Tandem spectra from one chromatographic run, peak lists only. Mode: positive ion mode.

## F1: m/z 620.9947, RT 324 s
73.0311 20
80.0572 18
87.0470 16
89.0627 73
102.0708 41
124.0843 40
133.0898 100
146.0981 18
155.1035 11
177.1174 38

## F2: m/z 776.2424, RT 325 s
80.0572 10
87.0470 13
89.0626 54
102.0708 29
124.0843 35
133.0898 100
146.0979 20
155.1036 12
177.1173 43
221.1448 10

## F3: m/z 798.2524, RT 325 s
80.0574 10
87.0471 14
89.0626 53
102.0706 29
124.0842 33
133.0898 100
146.0980 21
155.1034 13
177.1173 48
221.1446 10

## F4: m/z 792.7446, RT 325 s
87.0470 15
89.0627 58
102.0707 30
124.0842 36
133.0899 100
144.0812 14
146.0981 20
166.0948 12
177.1171 46
221.1449 13

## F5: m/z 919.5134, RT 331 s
87.0407 14
89.0561 54
102.0632 21
117.0858 10
124.0753 27
133.0800 100
146.0873 20
155.0920 12
177.1042 52
221.1285 13

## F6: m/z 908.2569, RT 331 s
87.0406 15
89.0561 47
102.0632 21
117.0857 10
124.0751 31
133.0799 100
146.0870 22
155.0920 14
177.1040 49
221.1281 12

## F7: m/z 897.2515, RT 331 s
87.0406 12
89.0561 47
102.0633 22
124.0750 31
133.0799 100
146.0872 23
155.0923 15
168.1000 9
177.1043 50
221.1272 11

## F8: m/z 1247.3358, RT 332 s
87.0406 13
89.0562 46
117.0858 12
133.0800 100
144.0704 16
166.0827 18
177.1043 52
188.0946 15
221.1288 16
1247.3304 95

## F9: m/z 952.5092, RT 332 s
87.0384 15
89.0539 52
102.0611 18
124.0723 26
133.0770 100
146.0839 19
155.0889 12
166.0791 12
177.1000 54
221.1234 15

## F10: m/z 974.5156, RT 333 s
87.0387 14
89.0540 49
102.0607 15
124.0723 23
133.0770 100
144.0671 13
146.0839 18
166.0786 12
177.1003 51
221.1234 16

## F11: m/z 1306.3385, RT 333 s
87.0388 13
89.0542 42
133.0770 93
144.0674 12
166.0792 16
177.0998 53
188.0908 13
221.1252 11
1304.3384 12
1306.3334 100

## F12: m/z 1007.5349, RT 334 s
87.0387 14
89.0543 60
102.0613 15
124.0728 23
133.0774 100
144.0679 16
146.0845 18
166.0796 17
177.1008 61
221.1243 16

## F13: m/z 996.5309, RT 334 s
87.0387 13
89.0546 51
102.0613 17
124.0727 20
133.0774 100
144.0672 15
146.0843 17
166.0794 20
177.1010 52
221.1243 17

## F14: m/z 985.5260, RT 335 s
87.0390 15
89.0542 55
102.0612 16
124.0730 24
133.0774 100
144.0677 19
166.0796 17
177.1009 60
188.0912 15
221.1241 17

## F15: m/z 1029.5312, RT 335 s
87.0386 14
89.0543 51
124.0730 21
133.0776 100
144.0679 18
166.0790 24
177.1010 60
188.0910 17
221.1230 17
1029.5238 58

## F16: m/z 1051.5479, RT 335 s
89.0540 61
124.0725 18
133.0771 100
144.0675 27
146.0836 15
166.0792 22
177.1001 50
188.0910 16
221.1245 15
1051.5344 63

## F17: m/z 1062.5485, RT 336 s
87.0383 16
89.0541 52
124.0722 20
133.0772 100
144.0670 19
166.0788 21
177.1001 67
188.0904 16
221.1242 24
1062.5372 63

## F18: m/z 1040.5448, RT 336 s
87.0394 14
89.0542 63
124.0721 22
133.0773 100
144.0672 22
146.0836 17
166.0786 22
177.1004 68
188.0905 17
221.1243 19

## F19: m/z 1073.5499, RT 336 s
89.0538 56
102.0604 16
124.0736 16
133.0769 100
144.0673 17
146.0851 13
166.0799 19
177.1007 51
221.1232 16
1073.5458 69

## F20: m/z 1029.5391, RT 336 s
87.0388 12
89.0543 48
102.0618 15
124.0726 19
133.0773 100
144.0676 15
146.0839 21
166.0786 27
177.1007 43
221.1238 17

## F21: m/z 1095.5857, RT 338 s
89.0561 37
102.0640 21
124.0756 22
133.0796 100
144.0698 22
146.0874 24
166.0815 29
177.1035 43
221.1279 21
357.2589 21

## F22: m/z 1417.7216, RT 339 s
339.2612 6
357.2706 100
358.2739 25
359.2781 4
375.2808 24
376.2852 6
473.2451 4
767.5594 7
847.5189 5
865.5259 5

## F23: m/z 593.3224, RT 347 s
89.0589 4
124.0749 8
133.0837 4
180.0987 100
181.1018 12
303.1647 48
304.1680 10
343.1595 10
344.1669 8
468.2402 7

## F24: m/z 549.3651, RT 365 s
89.0598 9
176.1095 14
324.1824 19
368.2069 27
412.2341 45
413.2337 9
468.2943 100
469.2970 30
512.3370 15
547.3722 14

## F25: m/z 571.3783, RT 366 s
89.0597 24
123.0408 32
181.0820 21
324.1781 25
368.2068 25
412.2323 34
468.2946 100
469.2968 45
512.3238 25
556.3661 24

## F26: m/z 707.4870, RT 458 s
123.0415 2
133.0858 2
137.0556 1
197.0764 2
209.0766 2
255.1201 2
295.1482 1
329.1537 2
705.3595 1
707.4872 100

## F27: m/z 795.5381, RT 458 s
97.0642 2
123.0404 2
133.0839 2
137.0572 2
193.0819 2
209.0760 2
237.1071 2
255.1192 2
323.1450 2
795.5397 100

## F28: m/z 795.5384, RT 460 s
123.0411 3
137.0568 3
139.0747 1
181.0818 2
193.0813 1
195.0985 2
209.0801 1
211.0926 2
255.1176 2
795.5388 100

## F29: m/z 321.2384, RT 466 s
95.0867 8
109.0631 9
121.1003 15
123.1135 6
137.0954 7
149.0956 6
191.0717 11
203.1017 9
265.1034 12
321.2375 100

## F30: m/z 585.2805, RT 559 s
123.0411 23
137.0586 17
181.0825 18
197.0776 14
209.0775 25
295.1490 13
299.1371 100
300.1406 21
329.1551 22
341.1576 14

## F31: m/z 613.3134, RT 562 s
123.0413 100
137.0574 47
181.0829 61
197.0791 44
209.0773 68
237.1102 43
295.1513 50
311.1442 44
329.1547 70
341.1562 47

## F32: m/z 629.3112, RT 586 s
123.0422 75
123.0812 52
137.0573 59
181.0828 80
195.0982 44
197.0768 50
209.0788 50
255.1186 50
329.1571 100
341.1566 51

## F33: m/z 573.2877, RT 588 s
123.0422 100
123.0796 57
137.0581 38
181.0829 70
195.0993 49
197.0793 49
237.1105 51
255.1203 56
329.1558 77
571.4659 60

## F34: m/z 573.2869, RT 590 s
123.0414 87
137.0572 53
181.0835 61
195.0985 58
197.0776 57
237.1093 42
255.1196 60
313.1605 36
329.1573 100
571.4675 62

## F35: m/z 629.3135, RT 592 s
123.0412 100
123.0812 47
137.0580 59
181.0819 51
197.0783 54
209.0776 62
237.1115 44
255.1199 66
313.1609 49
329.1558 94

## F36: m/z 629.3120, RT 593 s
123.0415 85
137.0570 58
181.0836 63
195.0977 47
197.0773 69
255.1210 65
295.1512 44
329.1573 100
341.1564 44
627.4969 43

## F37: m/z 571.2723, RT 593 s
123.0417 100
123.0798 44
137.0566 49
181.0841 79
195.0979 43
197.0779 50
209.0776 57
237.1095 47
255.1203 47
329.1553 53

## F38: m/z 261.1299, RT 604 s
95.0827 6
121.1011 5
123.0810 16
133.1015 5
137.0981 8
259.1147 28
261.1312 100

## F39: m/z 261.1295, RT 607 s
101.0586 7
105.0715 5
123.0804 15
124.0870 6
137.0972 5
145.0995 8
149.0926 8
174.1119 7
259.1136 18
261.1299 100

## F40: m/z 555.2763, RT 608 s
123.0414 100
123.0808 53
137.0568 48
181.0822 70
193.0828 41
197.0777 50
209.0797 42
237.1114 61
295.1528 48
552.6369 58

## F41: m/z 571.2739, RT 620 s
123.0417 100
137.0575 47
181.0829 77
195.0989 64
197.0776 42
209.0778 47
237.1095 40
255.1198 47
267.1210 40
329.1579 65

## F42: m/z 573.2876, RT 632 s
123.0415 95
123.0798 67
137.0573 41
181.0831 68
183.0642 45
195.0994 41
197.0771 54
255.1206 60
313.1615 43
329.1558 100

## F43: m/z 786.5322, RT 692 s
124.0869 100
125.0911 9
495.2664 26
496.2704 13
551.3284 39
552.3340 19
607.3912 48
608.3948 20
663.4520 34
664.4567 16

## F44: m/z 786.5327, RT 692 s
124.0870 100
181.0827 8
495.2676 29
496.2672 11
551.3288 43
552.3345 16
607.3903 49
608.3948 18
663.4529 36
664.4549 20

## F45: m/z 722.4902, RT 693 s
439.2037 20
495.2671 85
496.2700 31
551.3290 100
552.3315 38
607.3907 82
608.3940 40
663.4526 58
664.4570 31
685.4340 31

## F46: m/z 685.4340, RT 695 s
123.0427 16
123.0796 21
183.0631 13
255.1201 23
323.1463 16
329.1564 20
369.1874 15
381.1870 16
385.1867 16
685.4351 100

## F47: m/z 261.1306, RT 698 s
108.0845 5
109.0665 5
109.1006 7
123.0796 13
135.0802 5
137.0959 13
163.1135 9
163.1466 5
259.1166 12
261.1304 100

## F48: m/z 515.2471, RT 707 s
97.0643 34
123.0413 69
123.0812 63
124.0860 100
137.0582 37
181.0859 44
195.0986 34
197.0783 54
237.1105 29
255.1193 55

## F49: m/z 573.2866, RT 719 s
123.0420 75
137.0578 31
181.0824 66
197.0796 55
209.0796 45
237.1121 41
255.1217 55
295.1506 31
329.1577 100
571.3083 29

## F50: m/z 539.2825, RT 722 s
123.0418 30
181.0836 24
195.0997 20
209.0791 18
237.1110 22
281.2961 20
282.2798 100
283.2813 25
295.1514 24
299.3064 22

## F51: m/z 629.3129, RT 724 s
123.0412 77
137.0570 53
181.0832 45
195.1000 49
197.0780 60
209.0790 59
237.1093 42
255.1190 45
325.1613 53
329.1566 100

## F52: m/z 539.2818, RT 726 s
123.0427 54
181.0824 49
195.0984 24
197.0789 28
209.0801 25
237.1110 33
282.2791 100
295.1519 35
299.3062 25
537.2755 25

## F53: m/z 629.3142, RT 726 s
123.0417 64
137.0580 36
181.0837 38
195.0995 37
197.0788 40
209.0793 44
255.1211 41
311.1463 34
313.1623 32
329.1569 100

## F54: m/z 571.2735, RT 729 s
123.0415 100
137.0578 45
181.0841 56
183.0622 39
195.0986 55
197.0778 58
209.0792 42
237.1091 44
255.1208 65
329.1582 66

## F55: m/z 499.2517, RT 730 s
123.0416 100
181.0829 64
195.1006 35
197.0795 40
209.0792 45
223.0942 45
237.1098 56
251.1259 31
255.1206 62
295.1530 32

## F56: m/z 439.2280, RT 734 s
123.0411 100
179.0680 45
181.0846 41
193.0835 48
195.0996 40
237.1098 65
251.1257 43
267.1209 44
437.2166 62
439.2286 38

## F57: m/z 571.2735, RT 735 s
123.0427 100
137.0567 76
181.0840 86
183.0618 49
195.1002 60
197.0795 67
209.0776 65
237.1120 75
255.1224 68
329.1570 73

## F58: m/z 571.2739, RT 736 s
123.0419 100
137.0574 64
181.0843 82
195.0995 59
197.0780 58
209.0804 63
237.1101 61
267.1213 45
295.1522 54
329.1569 83

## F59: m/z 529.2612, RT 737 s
123.0414 78
137.0582 63
181.0848 65
193.0853 35
195.1000 58
197.0789 85
209.0783 100
223.0927 48
255.1208 42
267.1203 54

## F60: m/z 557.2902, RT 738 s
123.0421 100
137.0574 49
181.0834 72
195.0997 56
197.0772 50
223.0948 44
237.1117 49
255.1213 46
295.1523 53
329.1565 41

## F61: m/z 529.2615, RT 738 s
123.0418 100
137.0572 48
181.0834 60
195.0980 41
197.0779 54
209.0786 67
211.0941 37
223.0952 37
237.1090 39
267.1194 49

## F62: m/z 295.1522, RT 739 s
123.0415 18
179.0679 61
195.0980 15
221.1151 10
235.0936 17
235.1319 11
237.1107 100
293.1387 14
293.1758 12
295.1502 24

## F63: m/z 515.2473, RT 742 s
123.0422 86
137.0579 55
181.0844 98
183.0640 47
195.1007 52
197.0792 100
209.0798 54
237.1093 56
255.1223 71
267.1218 48

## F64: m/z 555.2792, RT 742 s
123.0421 100
181.0849 50
195.0996 40
209.0780 43
237.1095 37
267.1215 38
295.1156 34
295.1504 39
311.1464 37
552.6360 52

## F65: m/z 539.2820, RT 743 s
123.0420 100
137.0580 46
181.0849 68
193.0824 40
195.0989 55
209.0808 38
235.1310 43
237.1100 83
295.1523 65
537.2615 39

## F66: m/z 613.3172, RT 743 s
123.0414 100
137.0579 69
181.0839 80
195.0997 63
197.0788 67
209.0782 61
237.1111 65
255.1219 53
295.1523 55
329.1583 96

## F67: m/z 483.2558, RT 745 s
123.0417 100
177.0902 40
181.0835 52
195.0981 46
197.0783 41
209.0785 44
221.1145 42
223.0947 49
237.1107 74
295.1505 46

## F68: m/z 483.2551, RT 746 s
123.0417 100
181.0836 56
193.0843 44
195.0985 64
197.0788 42
209.0789 55
223.0948 58
235.1312 40
237.1098 72
481.2478 40

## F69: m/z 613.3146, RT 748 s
123.0417 75
137.0575 47
181.0842 65
197.0794 50
209.0791 42
237.1118 42
295.1510 49
311.1452 61
329.1572 100
341.1575 45

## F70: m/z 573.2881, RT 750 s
123.0417 73
137.0563 39
181.0847 60
183.0612 32
195.0978 35
197.0793 52
209.0790 48
237.1107 34
255.1214 58
329.1567 100

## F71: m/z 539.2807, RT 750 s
123.0420 100
137.0578 43
181.0831 75
195.0983 47
209.0807 46
223.0930 45
237.1109 48
282.2829 49
295.1526 90
537.2636 41

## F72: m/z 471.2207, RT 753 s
123.0421 100
137.0584 29
181.0833 68
197.0798 50
209.0797 87
223.0923 53
237.1113 41
267.1174 42
469.2454 29
471.2185 29

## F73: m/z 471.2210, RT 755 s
123.0419 78
137.0570 30
181.0840 65
193.0829 37
197.0785 41
209.0793 100
221.1145 29
223.0948 36
237.1087 32
255.1215 32

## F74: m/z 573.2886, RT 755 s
123.0421 100
137.0576 52
181.0830 71
195.0997 48
197.0795 68
209.0813 44
237.1081 46
255.1208 96
295.1528 40
329.1561 95

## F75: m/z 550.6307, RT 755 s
123.0424 11
137.0580 4
179.0679 4
181.0842 4
195.1007 5
197.0777 5
209.0789 5
295.1142 4
295.1518 4
550.6301 100

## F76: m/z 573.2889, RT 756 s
123.0417 91
137.0585 42
181.0843 69
195.1001 55
197.0784 48
209.0785 40
237.1116 41
255.1210 54
269.1358 41
329.1580 100

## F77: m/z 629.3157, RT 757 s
123.0424 71
137.0574 58
181.0834 55
183.0639 34
197.0797 45
209.0779 40
255.1215 51
311.1467 43
329.1586 100
341.1583 32

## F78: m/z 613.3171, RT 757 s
123.0426 90
137.0572 63
181.0834 78
195.0995 69
197.0792 54
209.0783 80
255.1204 68
311.1486 54
313.1631 58
329.1581 100

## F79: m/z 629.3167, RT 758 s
123.0422 75
137.0574 40
181.0842 56
197.0786 46
209.0790 60
237.1100 34
255.1229 61
313.1638 37
323.1475 34
329.1587 100

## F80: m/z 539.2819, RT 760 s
123.0426 100
181.0847 57
197.0795 44
209.0802 48
223.0940 44
237.1113 61
267.1213 46
293.1374 44
295.1521 71
537.2736 48

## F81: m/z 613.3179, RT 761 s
123.0417 100
181.0832 95
195.0993 59
209.0779 80
237.1103 87
295.1525 64
311.1476 74
313.1630 59
329.1584 94
341.1584 72

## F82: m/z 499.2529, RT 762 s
123.0421 100
137.0584 43
181.0846 64
193.0838 38
195.0994 41
209.0797 38
211.0951 38
223.0963 45
237.1102 67
255.1220 52

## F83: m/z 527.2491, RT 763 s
123.0418 100
181.0843 77
195.1007 49
197.0786 49
209.0798 87
237.1089 46
267.1221 63
283.1168 51
295.1513 41
525.2711 43

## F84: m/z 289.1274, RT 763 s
111.0795 4
123.0425 4
123.0803 4
235.0949 5
243.1199 4
287.1106 12
289.1267 100

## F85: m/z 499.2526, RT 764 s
123.0424 100
137.0579 41
181.0836 78
195.0994 44
209.0786 42
235.1323 42
237.1116 65
253.1048 39
255.1208 54
295.1526 42

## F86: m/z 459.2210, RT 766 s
123.0423 100
137.0583 77
181.0834 65
183.0630 55
195.0988 40
197.0789 77
209.0775 41
255.1215 91
269.1367 52
329.1594 45

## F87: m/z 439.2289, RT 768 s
123.0428 100
179.0682 47
181.0832 48
193.0848 52
209.0798 80
223.0955 57
237.1114 58
267.1225 47
437.2180 48
439.2311 61

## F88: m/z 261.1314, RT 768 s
99.0815 5
121.1003 5
259.1166 28
261.1314 100

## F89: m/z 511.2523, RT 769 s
123.0421 100
137.0582 37
181.0840 64
193.0830 47
209.0791 70
223.0940 52
237.1110 49
251.1272 49
265.1046 39
267.1222 53

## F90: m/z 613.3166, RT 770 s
123.0421 100
137.0583 47
181.0851 78
197.0791 47
209.0798 57
237.1112 49
255.1208 48
295.1518 44
311.1467 50
329.1591 57

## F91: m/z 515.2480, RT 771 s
123.0418 100
137.0579 71
181.0835 96
183.0632 43
195.0992 62
197.0788 71
209.0784 54
237.1092 71
255.1218 75
267.1235 41

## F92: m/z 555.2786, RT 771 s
123.0422 100
137.0579 37
177.0894 41
181.0845 59
197.0798 38
209.0797 50
223.0942 36
237.1101 45
251.1264 38
552.6364 44

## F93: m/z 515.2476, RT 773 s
123.0421 100
137.0587 40
181.0846 58
195.0995 44
197.0792 47
209.0794 39
237.1097 36
255.1208 46
267.1221 46
513.2673 31

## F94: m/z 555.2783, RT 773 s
123.0426 90
137.0571 55
181.0836 100
193.0849 42
197.0793 49
237.1113 57
251.1270 51
255.1213 49
295.1504 49
552.6367 64

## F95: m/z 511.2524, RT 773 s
123.0421 100
137.0580 53
181.0846 56
195.1001 58
197.0799 43
209.0794 85
237.1100 43
251.1260 46
267.1215 72
509.2640 44

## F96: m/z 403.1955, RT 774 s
123.0421 100
137.0576 37
181.0856 29
183.0653 47
197.0783 57
209.0789 17
211.0930 17
255.1220 90
329.1619 21
347.2586 22

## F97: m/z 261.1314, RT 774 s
93.0728 6
123.0809 7
259.1173 24
261.1325 100

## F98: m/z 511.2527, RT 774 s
123.0429 100
181.0841 28
193.0845 34
197.0806 34
209.0798 61
223.0953 52
237.1111 37
267.1212 60
509.2652 36
511.2520 37

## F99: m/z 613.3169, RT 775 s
123.0422 82
137.0584 76
181.0842 64
195.0987 69
197.0788 56
209.0790 65
237.1116 66
255.1216 62
329.1610 100
341.1590 64

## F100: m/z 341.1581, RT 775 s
123.0418 37
181.0826 22
183.0630 55
197.0779 17
209.0789 100
210.0811 16
223.0938 18
255.1207 25
339.1437 18
341.1571 47

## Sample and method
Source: Homo sapiens
Acquired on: maXis
This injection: method: C18 RP-UHPLC, positive ESI, Bruker maXis Impact HD; material: feces (swab extract); extract: 90% ethanol, resuspended in 50% methanol
Study: feeding study
